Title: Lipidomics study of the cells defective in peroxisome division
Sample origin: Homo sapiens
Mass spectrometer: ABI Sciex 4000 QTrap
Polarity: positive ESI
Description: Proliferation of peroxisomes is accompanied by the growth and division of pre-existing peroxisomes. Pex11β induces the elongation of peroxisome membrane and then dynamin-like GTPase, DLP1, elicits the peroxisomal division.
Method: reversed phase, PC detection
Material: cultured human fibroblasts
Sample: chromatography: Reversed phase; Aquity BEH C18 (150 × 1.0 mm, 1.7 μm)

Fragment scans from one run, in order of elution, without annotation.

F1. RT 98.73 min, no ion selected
659.6 <100>

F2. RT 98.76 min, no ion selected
568.9 <100>

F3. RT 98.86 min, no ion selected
632.5 <100>

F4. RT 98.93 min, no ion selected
890.4 <100> 681.6 <100>

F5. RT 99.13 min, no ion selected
1041.3 <100>

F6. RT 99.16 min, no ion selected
874.3 <100>

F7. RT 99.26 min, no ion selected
1066.1 <100> 883.3 <50> 785.8 <50>

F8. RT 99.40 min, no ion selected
964.6 <100> 671.4 <100>

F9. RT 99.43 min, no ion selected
837.1 <100>

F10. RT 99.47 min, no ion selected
644.0 <100>

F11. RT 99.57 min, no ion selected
1065.2 <100> 575.6 <100>

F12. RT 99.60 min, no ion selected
602.8 <100>

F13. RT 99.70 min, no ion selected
1000.4 <100>

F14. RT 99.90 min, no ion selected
823.7 <100>

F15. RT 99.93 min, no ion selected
652.1 <100>
